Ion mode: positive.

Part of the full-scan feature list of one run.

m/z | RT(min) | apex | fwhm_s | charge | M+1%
102.093 | 0.04 | 1.4e1 | 4 | - | -
142.966 | 0.11 | 1.8e1 | 4 | - | -
130.968 | 0.12 | 3.3e1 | 12 | - | -
142.961 | 0.12 | 1.5e1 | 4 | - | -
143.962 | 0.13 | 1.7e1 | 10 | - | -
186.962 | 0.24 | 1.6e1 | 4 | - | -
102.093 | 0.29 | 1.8e1 | 10 | - | -
130.969 | 0.32 | 3.2e1 | 7 | - | -
186.962 | 0.36 | 1.7e1 | 5 | - | -
128.955 | 0.50 | 3.0e1 | 20 | - | -
142.967 | 0.55 | 1.4e1 | 8 | - | -
145.933 | 0.58 | 1.9e1 | 9 | - | -
102.092 | 0.61 | 1.7e1 | 13 | - | -
158.964 | 0.63 | 6.2e1 | 3 | - | -
142.963 | 0.66 | 1.4e1 | 4 | - | -
146.167 | 0.69 | 6.2e1 | 4 | - | -
450.905 | 0.70 | 5.9e1 | 4 | - | -
582.902 | 0.70 | 5.7e1 | 4 | - | -
645.856 | 0.70 | 5.4e1 | 3 | - | -
499.893 | 0.70 | 4.6e1 | 4 | - | -
226.991 | 0.70 | 4.6e1 | 4 | - | -
330.861 | 0.70 | 4.4e1 | 4 | - | -
497.919 | 0.70 | 4.3e1 | 4 | - | -
727.870 | 0.70 | 4.3e1 | 4 | - | -
272.955 | 0.70 | 3.6e1 | 3 | - | -
115.992 | 0.70 | 3.4e1 | 3 | - | -
117.949 | 0.70 | 3.0e1 | 5 | - | -
105.006 | 0.70 | 2.8e1 | 5 | - | -
328.902 | 0.70 | 1.9e1 | 3 | - | -
123.045 | 0.71 | 6.0e1 | 5 | - | -
442.879 | 0.71 | 5.8e1 | 5 | - | -
869.828 | 0.71 | 5.7e1 | 2 | - | -
110.318 | 0.71 | 5.4e1 | 3 | - | -
327.898 | 0.71 | 5.1e1 | 3 | - | -
753.864 | 0.71 | 5.0e1 | 4 | - | -
147.053 | 0.71 | 4.5e1 | 5 | - | -
899.795 | 0.71 | 4.3e1 | 4 | - | -
446.827 | 0.71 | 3.9e1 | 3 | - | -
733.770 | 0.71 | 3.6e1 | 3 | - | -
132.999 | 0.71 | 3.5e1 | 4 | - | -
681.830 | 0.71 | 3.4e1 | 3 | - | -
873.798 | 0.71 | 3.2e1 | 3 | - | -
453.900 | 0.71 | 3.2e1 | 3 | - | -
815.801 | 0.71 | 3.1e1 | 3 | - | -
484.861 | 0.71 | 3.0e1 | 3 | - | -
116.991 | 0.71 | 3.0e1 | 4 | - | -
567.846 | 0.71 | 2.9e1 | 3 | - | -
110.679 | 0.71 | 2.9e1 | 2 | - | -
714.822 | 0.71 | 2.7e1 | 5 | - | -
233.931 | 0.71 | 2.5e1 | 3 | - | -
113.015 | 0.71 | 2.3e1 | 4 | - | -
677.799 | 0.71 | 1.8e1 | 3 | - | -
943.792 | 0.71 | 1.8e1 | 3 | - | -
485.871 | 0.71 | 1.7e1 | 4 | - | -
757.837 | 0.72 | 6.3e1 | 3 | 1 | 65
483.859 | 0.72 | 5.5e1 | 4 | - | -
871.824 | 0.72 | 5.3e1 | 4 | - | -
675.821 | 0.72 | 4.6e1 | 3 | - | -
529.871 | 0.72 | 4.5e1 | 4 | - | -
451.906 | 0.72 | 4.5e1 | 2 | - | -
482.865 | 0.72 | 4.4e1 | 4 | - | -
901.782 | 0.72 | 4.0e1 | 3 | - | -
729.836 | 0.72 | 3.6e1 | 3 | - | -
110.264 | 0.72 | 3.6e1 | 3 | - | -
683.831 | 0.72 | 3.6e1 | 4 | - | -
271.955 | 0.72 | 3.6e1 | 4 | - | -
152.041 | 0.72 | 3.5e1 | 4 | - | -
684.832 | 0.72 | 3.2e1 | 3 | - | -
712.804 | 0.72 | 3.2e1 | 3 | - | -
297.946 | 0.72 | 2.8e1 | 4 | - | -
153.037 | 0.72 | 2.5e1 | 4 | - | -
130.018 | 0.72 | 2.4e1 | 4 | - | -
203.973 | 0.72 | 2.2e1 | 4 | - | -
715.797 | 0.72 | 2.1e1 | 3 | - | -
637.822 | 0.72 | 1.9e1 | 3 | - | -
481.859 | 0.73 | 5.7e1 | 4 | - | -
442.885 | 0.73 | 5.5e1 | 4 | - | -
584.897 | 0.73 | 5.4e1 | 3 | - | -
786.821 | 0.73 | 4.9e1 | 4 | - | -
787.813 | 0.73 | 4.2e1 | 4 | - | -
842.830 | 0.73 | 3.5e1 | 3 | - | -
885.801 | 0.73 | 2.8e1 | 3 | 2 | 65
530.855 | 0.73 | 2.5e1 | 4 | - | -
354.933 | 0.73 | 2.3e1 | 3 | - | -
498.915 | 0.74 | 6.0e1 | 4 | - | -
242.004 | 0.74 | 5.3e1 | 4 | - | -
898.814 | 0.74 | 3.0e1 | 4 | - | -
172.065 | 0.74 | 3.0e1 | 3 | - | -
468.920 | 0.74 | 2.4e1 | 4 | - | -
369.876 | 0.74 | 2.3e1 | 3 | - | -
678.709 | 0.79 | 5.0e1 | 3 | - | -
399.144 | 0.84 | 4.5e1 | 2 | - | -
348.781 | 0.84 | 4.3e1 | 4 | - | -
170.048 | 0.85 | 2.7e1 | 2 | - | -
177.069 | 0.87 | 5.5e1 | 5 | - | -
116.043 | 0.89 | 4.8e1 | 2 | - | -
143.083 | 0.90 | 1.9e1 | 2 | - | -
259.090 | 0.92 | 3.5e1 | 3 | - | -
109.030 | 0.92 | 3.1e1 | 3 | - | -
112.051 | 0.93 | 5.3e1 | 2 | - | -
